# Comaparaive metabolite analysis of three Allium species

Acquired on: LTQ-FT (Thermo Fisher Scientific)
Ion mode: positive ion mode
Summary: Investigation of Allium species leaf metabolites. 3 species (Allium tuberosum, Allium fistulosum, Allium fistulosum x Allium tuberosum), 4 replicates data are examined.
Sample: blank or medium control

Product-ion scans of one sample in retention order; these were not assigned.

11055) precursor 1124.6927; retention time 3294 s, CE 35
(863.545, 2)
(864.437, 2)
(899.598, 2)
(994.589, 4)
(995.596, 7)
(1037.654, 3)
(1038.702, 3)
(1065.609, 57)
(1066.617, 100)
(1067.627, 7)
(1095.561, 2)
(1096.678, 3)
(1105.630, 13)
(1106.637, 25)

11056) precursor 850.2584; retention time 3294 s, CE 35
(267.162, 15)
(281.132, 32)
(324.943, 12)
(341.035, 19)
(355.080, 100)
(370.920, 23)
(428.940, 20)
(444.904, 21)
(502.800, 20)
(518.702, 8)
(576.565, 11)
(814.513, 69)
(830.330, 8)
(831.509, 28)

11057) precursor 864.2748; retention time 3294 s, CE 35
(249.014, 5)
(250.996, 9)
(267.036, 28)
(281.159, 42)
(296.904, 5)
(325.159, 10)
(341.091, 30)
(355.156, 100)
(370.963, 37)
(429.108, 32)
(444.919, 26)
(502.817, 14)
(518.816, 7)
(814.331, 9)

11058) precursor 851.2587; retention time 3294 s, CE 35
(267.220, 26)
(281.135, 38)
(341.027, 27)
(355.031, 100)
(356.122, 28)
(370.926, 26)
(428.943, 29)
(444.908, 17)
(502.844, 29)
(804.196, 19)
(813.989, 32)
(814.608, 61)
(815.662, 34)
(832.104, 25)

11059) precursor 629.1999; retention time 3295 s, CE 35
(415.245, 11)
(416.297, 14)
(419.141, 11)
(437.323, 11)
(446.014, 14)
(583.453, 26)
(591.489, 25)
(592.404, 16)
(593.355, 26)
(596.899, 27)
(610.497, 100)
(611.398, 80)
(612.316, 13)
(613.384, 13)

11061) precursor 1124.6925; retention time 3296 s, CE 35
(863.419, 2)
(864.454, 3)
(994.640, 4)
(995.663, 7)
(1037.738, 2)
(1038.625, 3)
(1065.644, 51)
(1066.652, 100)
(1067.656, 5)
(1095.700, 2)
(1096.681, 4)
(1105.708, 12)
(1106.681, 24)
(1107.692, 2)

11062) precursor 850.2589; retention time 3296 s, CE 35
(251.104, 9)
(267.090, 22)
(281.097, 32)
(341.168, 11)
(355.156, 100)
(371.047, 20)
(428.947, 22)
(445.034, 20)
(502.961, 24)
(576.625, 10)
(813.998, 49)
(814.751, 53)
(830.429, 19)
(831.455, 17)

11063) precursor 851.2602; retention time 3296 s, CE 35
(267.110, 15)
(281.023, 23)
(355.099, 100)
(356.218, 21)
(370.805, 22)
(429.051, 16)
(444.959, 30)
(445.895, 16)
(502.814, 23)
(814.224, 41)
(815.257, 81)
(831.751, 30)
(832.525, 17)
(833.307, 23)

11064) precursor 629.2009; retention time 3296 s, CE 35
(415.429, 19)
(516.406, 14)
(568.593, 18)
(580.880, 12)
(583.061, 16)
(584.085, 12)
(591.202, 16)
(592.452, 22)
(593.395, 36)
(597.380, 19)
(601.667, 11)
(610.448, 100)
(611.342, 52)
(612.586, 28)

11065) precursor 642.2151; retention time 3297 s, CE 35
(207.154, 13)
(223.016, 22)
(267.030, 25)
(281.110, 10)
(296.999, 6)
(341.010, 10)
(355.109, 75)
(370.943, 100)
(429.112, 27)
(444.934, 41)
(592.812, 6)
(609.313, 4)
(623.258, 10)
(624.320, 5)

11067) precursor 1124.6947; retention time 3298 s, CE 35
(863.484, 2)
(864.509, 2)
(899.554, 2)
(994.635, 4)
(995.653, 7)
(1037.652, 2)
(1038.666, 4)
(1065.695, 53)
(1066.662, 100)
(1067.692, 7)
(1095.590, 2)
(1096.636, 3)
(1105.629, 12)
(1106.670, 27)

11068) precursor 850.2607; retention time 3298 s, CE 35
(267.094, 18)
(281.057, 33)
(324.999, 9)
(341.040, 14)
(355.087, 100)
(371.019, 29)
(429.037, 24)
(444.988, 24)
(502.782, 20)
(518.925, 12)
(813.937, 24)
(814.706, 54)
(830.324, 13)
(831.289, 17)

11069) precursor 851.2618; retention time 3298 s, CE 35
(251.143, 15)
(267.088, 20)
(281.111, 50)
(341.121, 27)
(355.122, 100)
(356.042, 24)
(371.031, 28)
(429.043, 25)
(444.840, 18)
(502.834, 30)
(518.685, 21)
(814.397, 71)
(815.603, 43)
(832.554, 23)

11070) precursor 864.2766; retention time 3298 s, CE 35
(251.028, 11)
(265.146, 6)
(267.032, 27)
(281.038, 50)
(297.024, 6)
(325.076, 14)
(327.105, 6)
(341.060, 27)
(355.042, 100)
(370.923, 38)
(428.948, 35)
(444.945, 32)
(502.892, 17)
(814.171, 9)

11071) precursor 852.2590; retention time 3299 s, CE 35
(281.117, 28)
(282.020, 19)
(355.102, 100)
(356.108, 55)
(356.919, 30)
(372.035, 23)
(430.129, 19)
(431.083, 20)
(815.095, 63)
(815.883, 93)
(816.706, 50)
(832.852, 25)
(833.623, 22)
(834.923, 58)

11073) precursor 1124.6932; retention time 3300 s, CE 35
(864.488, 2)
(899.531, 1)
(994.562, 3)
(995.607, 7)
(1037.894, 1)
(1038.694, 3)
(1062.746, 2)
(1065.681, 31)
(1066.629, 100)
(1067.569, 6)
(1096.686, 4)
(1105.643, 7)
(1106.658, 25)
(1107.762, 2)

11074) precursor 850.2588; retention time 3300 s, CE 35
(267.083, 20)
(281.066, 47)
(324.967, 9)
(341.107, 23)
(355.081, 100)
(371.040, 22)
(429.025, 26)
(444.962, 32)
(502.917, 19)
(576.614, 8)
(813.855, 13)
(814.466, 75)
(830.420, 15)
(831.457, 14)

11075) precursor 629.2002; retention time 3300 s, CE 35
(369.115, 12)
(371.395, 13)
(415.072, 19)
(486.285, 18)
(569.510, 11)
(573.779, 11)
(583.498, 36)
(591.479, 13)
(592.401, 22)
(593.395, 15)
(596.953, 31)
(610.427, 100)
(611.369, 82)
(619.877, 23)

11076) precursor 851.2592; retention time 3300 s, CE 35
(267.031, 38)
(281.089, 52)
(341.135, 21)
(355.030, 95)
(356.077, 72)
(371.057, 25)
(429.088, 34)
(430.036, 23)
(503.090, 23)
(504.026, 22)
(814.577, 67)
(815.661, 100)
(832.658, 31)
(833.627, 30)

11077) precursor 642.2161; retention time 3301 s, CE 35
(191.024, 5)
(207.135, 13)
(223.078, 22)
(267.037, 27)
(281.145, 11)
(296.978, 8)
(341.043, 10)
(355.056, 74)
(370.945, 100)
(429.018, 22)
(445.051, 33)
(592.809, 6)
(623.220, 7)
(624.337, 4)

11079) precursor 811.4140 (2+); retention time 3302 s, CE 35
(666.137, 16)
(680.111, 57)
(681.101, 13)
(722.741, 14)
(736.609, 100)
(737.499, 20)
(788.167, 17)
(789.134, 7)
(793.377, 9)
(801.702, 5)
(1065.455, 8)
(1066.557, 5)
(1164.545, 13)
(1165.555, 10)

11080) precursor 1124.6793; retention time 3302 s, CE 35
(863.541, 3)
(898.529, 2)
(994.646, 7)
(995.655, 7)
(1037.661, 3)
(1038.612, 3)
(1062.767, 1)
(1065.760, 100)
(1066.673, 74)
(1067.761, 3)
(1095.620, 2)
(1096.617, 4)
(1105.691, 21)
(1106.664, 22)

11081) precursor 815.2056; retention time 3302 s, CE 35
(440.046, 10)
(740.229, 10)
(745.014, 15)
(749.087, 62)
(749.885, 13)
(770.592, 27)
(772.730, 18)
(773.414, 26)
(777.403, 100)
(778.105, 33)
(798.777, 39)
(800.121, 10)
(802.675, 9)
(803.481, 13)

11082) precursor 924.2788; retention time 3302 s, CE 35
(364.731, 30)
(583.376, 33)
(627.704, 100)
(639.511, 38)
(663.589, 50)
(775.417, 38)
(830.919, 67)
(833.407, 38)
(835.665, 100)
(851.296, 30)
(862.198, 46)
(902.759, 70)
(905.477, 44)
(907.508, 59)

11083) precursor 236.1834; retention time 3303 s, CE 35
(86.049, 100)
(87.052, 61)
(166.192, 2)

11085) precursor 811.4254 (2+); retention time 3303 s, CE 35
(666.140, 14)
(680.112, 51)
(681.007, 8)
(722.609, 12)
(723.510, 5)
(736.596, 100)
(737.468, 23)
(788.101, 19)
(793.256, 10)
(801.710, 6)
(1065.513, 6)
(1164.531, 18)
(1165.536, 10)
(1221.604, 7)

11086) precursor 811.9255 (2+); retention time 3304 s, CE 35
(666.260, 13)
(680.268, 51)
(681.000, 23)
(722.731, 13)
(736.773, 100)
(737.520, 46)
(788.424, 18)
(789.087, 9)
(794.107, 11)
(802.239, 11)
(1066.544, 9)
(1164.737, 9)
(1165.604, 15)
(1222.583, 8)

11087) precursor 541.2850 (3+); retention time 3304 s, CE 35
(482.149, 3)
(483.830, 2)
(491.424, 21)
(497.977, 6)
(509.368, 3)
(509.977, 14)
(525.720, 9)
(582.905, 4)
(626.233, 3)
(679.817, 4)
(680.488, 5)
(736.315, 92)
(736.960, 100)
(808.273, 2)

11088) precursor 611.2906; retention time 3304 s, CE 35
(195.087, 13)
(366.211, 10)
(368.260, 7)
(369.192, 10)
(397.294, 44)
(398.231, 100)
(399.287, 19)
(436.365, 7)
(437.241, 11)
(448.225, 40)
(449.228, 99)
(450.185, 20)
(578.222, 37)
(579.286, 10)

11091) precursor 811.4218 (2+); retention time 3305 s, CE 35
(666.069, 17)
(680.101, 75)
(681.008, 15)
(722.653, 18)
(736.358, 100)
(737.091, 84)
(787.916, 16)
(788.575, 16)
(793.466, 9)
(801.745, 10)
(1065.559, 10)
(1164.578, 25)
(1165.548, 15)
(1221.517, 9)

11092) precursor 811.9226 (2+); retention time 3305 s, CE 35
(666.267, 12)
(680.268, 46)
(681.144, 23)
(722.943, 16)
(736.788, 100)
(737.529, 44)
(788.517, 20)
(794.096, 9)
(802.238, 12)
(1066.566, 7)
(1164.525, 7)
(1165.550, 18)
(1166.541, 7)
(1222.590, 7)

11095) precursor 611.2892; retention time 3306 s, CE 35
(195.127, 13)
(366.320, 13)
(368.239, 10)
(369.222, 11)
(397.246, 40)
(398.251, 92)
(399.265, 23)
(436.250, 7)
(437.180, 15)
(448.277, 40)
(449.270, 100)
(450.248, 24)
(578.294, 29)
(579.419, 10)

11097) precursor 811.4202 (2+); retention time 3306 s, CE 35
(666.193, 10)
(680.164, 43)
(681.105, 12)
(722.644, 15)
(736.684, 100)
(737.600, 22)
(788.112, 13)
(792.976, 5)
(793.746, 7)
(1065.517, 5)
(1164.589, 12)
(1165.561, 11)
(1221.577, 6)
(1222.626, 4)

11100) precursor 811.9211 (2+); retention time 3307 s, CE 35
(666.234, 11)
(667.029, 5)
(680.305, 44)
(681.083, 14)
(722.882, 11)
(736.361, 10)
(737.107, 100)
(788.398, 14)
(789.140, 6)
(794.033, 8)
(1066.502, 7)
(1164.620, 7)
(1165.554, 15)
(1222.663, 7)

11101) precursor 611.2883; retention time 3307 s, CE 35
(195.038, 14)
(196.154, 5)
(366.212, 11)
(369.229, 11)
(397.289, 38)
(398.243, 100)
(399.216, 17)
(436.164, 5)
(437.260, 12)
(448.208, 45)
(449.206, 95)
(450.195, 22)
(578.251, 26)
(579.316, 9)

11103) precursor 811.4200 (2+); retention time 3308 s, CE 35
(665.817, 6)
(679.784, 24)
(680.521, 33)
(722.610, 11)
(736.584, 100)
(737.538, 16)
(787.831, 14)
(788.594, 10)
(793.236, 8)
(801.719, 5)
(1065.509, 7)
(1164.532, 14)
(1165.483, 12)
(1221.659, 6)

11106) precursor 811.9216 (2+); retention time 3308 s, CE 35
(666.490, 17)
(680.433, 63)
(681.461, 6)
(723.021, 18)
(736.799, 100)
(737.529, 47)
(788.604, 23)
(793.725, 13)
(802.102, 12)
(1066.474, 7)
(1164.489, 6)
(1165.549, 21)
(1166.535, 8)
(1222.569, 10)

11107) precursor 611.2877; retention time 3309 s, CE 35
(195.132, 12)
(365.240, 7)
(366.222, 10)
(369.202, 12)
(397.295, 38)
(398.278, 95)
(399.264, 18)
(436.284, 7)
(437.249, 13)
(448.186, 40)
(449.207, 100)
(450.184, 21)
(578.216, 32)
(579.364, 11)

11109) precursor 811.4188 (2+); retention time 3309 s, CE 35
(665.808, 7)
(666.584, 7)
(680.083, 43)
(681.070, 10)
(722.374, 9)
(723.071, 7)
(736.600, 100)
(737.486, 19)
(788.172, 18)
(793.181, 8)
(1065.540, 7)
(1164.576, 17)
(1165.583, 10)
(1221.580, 7)

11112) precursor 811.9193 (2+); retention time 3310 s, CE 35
(666.339, 11)
(680.254, 38)
(681.023, 15)
(723.119, 9)
(736.948, 100)
(737.957, 9)
(788.421, 14)
(789.098, 7)
(793.682, 8)
(802.215, 7)
(1066.499, 5)
(1164.545, 7)
(1165.551, 15)
(1222.613, 6)

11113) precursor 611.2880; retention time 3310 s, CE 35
(195.123, 13)
(196.153, 7)
(236.204, 8)
(366.150, 9)
(369.194, 10)
(397.292, 39)
(398.280, 89)
(399.301, 25)
(437.205, 16)
(448.179, 43)
(449.204, 100)
(450.336, 27)
(578.283, 32)
(579.364, 10)

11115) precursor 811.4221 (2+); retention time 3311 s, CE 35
(665.776, 11)
(666.521, 16)
(679.854, 56)
(680.616, 44)
(722.621, 23)
(736.311, 87)
(737.052, 100)
(788.042, 26)
(789.031, 12)
(793.649, 16)
(1065.479, 11)
(1164.568, 30)
(1165.531, 16)
(1221.611, 13)

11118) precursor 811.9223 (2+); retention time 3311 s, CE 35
(666.217, 13)
(680.323, 49)
(681.097, 16)
(722.879, 12)
(728.102, 6)
(736.862, 100)
(737.574, 33)
(788.547, 23)
(794.054, 9)
(1066.500, 7)
(1164.664, 9)
(1165.557, 17)
(1166.598, 6)
(1222.564, 7)

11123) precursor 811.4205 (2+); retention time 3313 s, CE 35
(665.984, 14)
(680.092, 46)
(680.969, 10)
(722.606, 12)
(736.622, 100)
(737.555, 16)
(788.186, 17)
(793.203, 9)
(801.654, 6)
(1065.553, 6)
(1164.534, 14)
(1165.590, 9)
(1166.667, 5)
(1221.625, 7)

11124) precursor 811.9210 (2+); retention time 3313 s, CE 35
(666.289, 14)
(667.062, 7)
(680.254, 46)
(681.005, 22)
(722.867, 12)
(736.796, 100)
(737.569, 48)
(788.317, 17)
(789.019, 14)
(793.700, 13)
(802.180, 11)
(1164.628, 11)
(1165.608, 18)
(1222.589, 9)

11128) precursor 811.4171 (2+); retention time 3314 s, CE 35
(665.988, 13)
(680.071, 50)
(681.028, 10)
(722.354, 7)
(722.980, 6)
(736.589, 100)
(737.494, 19)
(788.109, 17)
(789.061, 5)
(793.071, 8)
(801.708, 5)
(1164.469, 14)
(1165.566, 12)
(1221.559, 6)

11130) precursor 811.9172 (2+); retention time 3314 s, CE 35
(666.627, 9)
(680.254, 38)
(681.020, 16)
(722.836, 9)
(728.143, 7)
(737.001, 100)
(738.038, 8)
(788.547, 21)
(793.705, 8)
(802.545, 7)
(1066.541, 7)
(1164.585, 6)
(1165.578, 14)
(1222.565, 6)

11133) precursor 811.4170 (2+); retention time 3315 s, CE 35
(666.122, 17)
(680.031, 51)
(681.036, 12)
(722.660, 13)
(736.558, 100)
(737.602, 21)
(788.046, 17)
(793.200, 8)
(801.631, 6)
(1065.419, 8)
(1164.550, 17)
(1165.553, 12)
(1221.611, 8)
(1222.533, 7)

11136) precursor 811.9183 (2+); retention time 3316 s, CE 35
(666.371, 15)
(680.268, 48)
(681.085, 25)
(723.013, 25)
(736.808, 100)
(737.523, 52)
(788.620, 28)
(794.190, 11)
(802.213, 13)
(1066.515, 8)
(1164.462, 10)
(1165.500, 18)
(1166.556, 10)
(1222.590, 8)

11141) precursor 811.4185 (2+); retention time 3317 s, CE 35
(666.048, 12)
(680.089, 44)
(681.049, 9)
(722.675, 10)
(736.620, 100)
(737.512, 13)
(788.107, 16)
(789.023, 5)
(793.577, 9)
(801.652, 6)
(1065.492, 6)
(1164.515, 16)
(1165.529, 9)
(1221.561, 6)

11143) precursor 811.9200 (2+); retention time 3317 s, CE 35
(666.585, 12)
(680.260, 50)
(681.002, 23)
(723.096, 15)
(736.799, 100)
(737.498, 50)
(788.648, 25)
(793.703, 10)
(802.203, 7)
(1066.555, 7)
(1164.426, 7)
(1165.599, 21)
(1166.538, 10)
(1222.629, 7)

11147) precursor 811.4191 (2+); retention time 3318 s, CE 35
(666.084, 13)
(679.849, 31)
(680.628, 28)
(722.378, 7)
(723.075, 8)
(736.606, 100)
(737.488, 17)
(787.877, 11)
(788.606, 9)
(793.241, 7)
(1065.479, 9)
(1164.607, 17)
(1165.571, 9)
(1221.569, 7)

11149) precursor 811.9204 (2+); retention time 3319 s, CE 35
(666.193, 11)
(680.243, 50)
(681.037, 23)
(722.813, 9)
(728.123, 8)
(736.754, 100)
(737.530, 51)
(788.597, 21)
(793.602, 10)
(802.293, 12)
(1066.490, 10)
(1164.607, 8)
(1165.544, 20)
(1166.542, 8)

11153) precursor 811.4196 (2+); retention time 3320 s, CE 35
(666.040, 15)
(680.028, 48)
(680.996, 9)
(722.659, 16)
(736.589, 100)
(737.582, 20)
(787.823, 12)
(788.627, 12)
(793.194, 7)
(794.120, 7)
(801.671, 6)
(1065.461, 8)
(1164.547, 15)
(1165.567, 10)

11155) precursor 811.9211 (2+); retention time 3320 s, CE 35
(666.420, 13)
(680.450, 66)
(723.135, 18)
(728.635, 6)
(736.801, 100)
(737.534, 47)
(788.579, 26)
(793.711, 11)
(802.512, 8)
(1066.496, 7)
(1164.635, 10)
(1165.592, 17)
(1166.534, 6)
(1222.637, 7)

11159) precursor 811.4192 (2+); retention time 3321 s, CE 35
(666.021, 14)
(679.767, 31)
(680.508, 28)
(722.643, 13)
(727.861, 7)
(736.628, 100)
(737.540, 17)
(788.101, 17)
(793.257, 10)
(801.702, 6)
(1065.451, 6)
(1164.537, 16)
(1165.544, 11)
(1221.543, 8)

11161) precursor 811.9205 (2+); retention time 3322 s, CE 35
(666.308, 9)
(680.299, 40)
(681.090, 14)
(722.857, 7)
(736.989, 100)
(738.031, 8)
(788.398, 15)
(789.138, 7)
(793.692, 9)
(802.556, 6)
(1066.560, 7)
(1164.527, 7)
(1165.582, 14)
(1222.507, 7)

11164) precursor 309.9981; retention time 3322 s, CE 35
(177.039, 5)
(202.091, 9)
(204.053, 19)
(208.151, 5)
(209.083, 6)
(210.061, 3)
(211.163, 3)
(225.054, 2)
(244.014, 29)
(245.240, 10)
(246.042, 56)
(247.064, 8)
(268.012, 41)
(281.980, 100)

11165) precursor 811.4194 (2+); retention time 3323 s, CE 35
(666.180, 19)
(680.047, 77)
(681.032, 20)
(722.659, 24)
(727.867, 9)
(736.312, 91)
(737.001, 100)
(788.169, 43)
(793.162, 13)
(801.530, 11)
(1065.484, 16)
(1164.566, 25)
(1165.546, 19)
(1221.521, 11)

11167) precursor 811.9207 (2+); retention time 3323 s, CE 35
(666.216, 11)
(680.008, 17)
(680.705, 55)
(723.015, 15)
(736.819, 100)
(737.509, 54)
(788.567, 26)
(793.741, 12)
(802.249, 10)
(1066.521, 11)
(1164.536, 11)
(1165.602, 25)
(1166.540, 9)
(1222.649, 8)
